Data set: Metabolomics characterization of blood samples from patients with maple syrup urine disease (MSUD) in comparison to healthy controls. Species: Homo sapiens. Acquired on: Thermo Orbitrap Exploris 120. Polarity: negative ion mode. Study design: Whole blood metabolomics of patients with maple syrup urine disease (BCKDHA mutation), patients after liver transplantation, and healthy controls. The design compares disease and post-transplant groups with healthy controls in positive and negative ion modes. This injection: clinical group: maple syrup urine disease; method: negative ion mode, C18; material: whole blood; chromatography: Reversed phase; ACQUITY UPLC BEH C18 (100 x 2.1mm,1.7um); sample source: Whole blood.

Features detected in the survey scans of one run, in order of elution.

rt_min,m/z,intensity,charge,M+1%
0.46,360.9708,1.9e5,-,-
0.46,188.8660,1.6e5,-,-
0.46,168.0431,1.4e5,-,-
0.46,212.9266,6.1e4,-,-
0.47,204.0044,6.3e5,-,-
0.47,376.9446,6.0e5,-,-
0.47,217.0830,4.6e5,-,-
0.47,203.0674,4.1e5,-,-
0.47,102.0560,4.1e5,-,-
0.47,164.8381,3.8e5,-,-
0.47,286.9340,2.4e5,-,-
0.47,369.9828,2.4e5,-,-
0.47,85.0295,2.1e5,-,-
0.47,131.0350,1.7e5,-,-
0.47,247.0936,1.6e5,-,-
0.47,332.9547,1.5e5,-,-
0.47,166.8347,4.6e5,-,-
0.47,354.9939,3.5e5,-,-
0.47,459.8895,3.3e5,-,-
0.47,215.0674,2.3e5,-,-
0.47,112.8971,7.2e5,-,-
0.47,442.9155,3.5e5,-,-
0.47,368.9848,1.6e5,-,-
0.48,380.7859,7.6e5,-,-
0.48,280.8116,7.5e5,-,-
0.48,290.8793,6.9e5,-,-
0.48,164.0115,5.9e5,-,-
0.48,197.9399,5.4e5,-,-
0.48,370.8851,5.1e5,-,-
0.48,424.9424,4.8e5,-,-
0.48,292.8377,4.6e5,-,-
0.48,290.8404,4.3e5,-,-
0.48,374.8408,3.9e5,-,-
0.48,468.8619,3.7e5,-,-
0.48,177.9679,3.5e5,-,-
0.48,476.7656,3.4e5,-,-
0.48,274.8665,3.3e5,-,-
0.48,308.8509,3.0e5,-,-
0.48,426.9392,2.8e5,-,-
0.48,198.9755,2.6e5,-,-
0.48,181.9660,2.5e5,-,-
0.48,565.0478,2.2e5,-,-
0.48,494.8651,7.4e5,-,-
0.48,296.9526,7.4e5,-,-
0.48,492.9065,7.1e5,-,-
0.48,230.9234,6.9e5,-,-
0.48,414.8594,6.9e5,-,-
0.48,526.8523,6.5e5,-,-
0.48,335.0344,6.5e5,-,-
0.48,590.8838,6.4e5,-,-
0.48,486.8336,6.2e5,-,-
0.48,316.8824,6.2e5,-,-
0.48,214.9495,6.1e5,-,-
0.48,396.9270,6.0e5,-,-
0.48,209.0044,5.9e5,-,-
0.48,172.0018,5.9e5,-,-
0.48,398.8854,5.6e5,-,-
0.48,484.8359,5.5e5,-,-
0.48,546.9630,5.3e5,-,-
0.48,584.8103,5.3e5,-,-
0.48,202.0123,5.3e5,-,-
0.48,221.9844,5.0e5,-,-
0.48,390.8147,4.7e5,-,-
0.48,315.0504,4.6e5,-,-
0.48,372.8433,4.5e5,-,-
0.48,598.7871,4.4e5,-,-
0.48,496.8623,4.3e5,-,-
0.48,600.7845,4.0e5,-,-
0.48,388.8174,4.0e5,-,-
0.48,300.9083,3.9e5,-,-
0.48,380.9140,3.9e5,-,-
0.48,576.8681,3.9e5,-,-
0.48,478.8912,3.8e5,-,-
0.48,592.8812,3.7e5,-,-
0.48,530.9883,3.0e5,-,-
0.48,240.9920,2.9e5,-,-
0.48,568.7973,2.9e5,-,-
0.48,586.7683,2.8e5,-,-
0.48,384.9593,2.8e5,-,-
0.48,382.9111,2.7e5,-,-
0.48,232.9208,2.7e5,-,-
0.48,382.8722,2.5e5,-,-
0.48,300.8692,2.4e5,-,-
0.48,486.9618,2.3e5,-,-
0.48,332.8959,2.3e5,-,-
0.48,414.8988,1.5e5,-,-
0.49,227.0650,7.7e5,-,-
0.49,606.8578,7.6e5,-,-
0.49,186.0174,7.5e5,-,-
0.49,502.9356,7.2e5,-,-
0.49,480.9325,7.0e5,-,-
0.49,464.9607,6.8e5,-,-
0.49,422.8907,6.5e5,-,-
0.49,299.0025,6.1e5,-,-
0.49,510.8390,5.7e5,-,-
0.49,340.9273,5.7e5,-,-
0.49,646.8758,5.7e5,-,-
0.49,608.8551,5.6e5,-,-
0.49,324.9138,5.5e5,-,-
0.49,308.9398,5.4e5,-,-
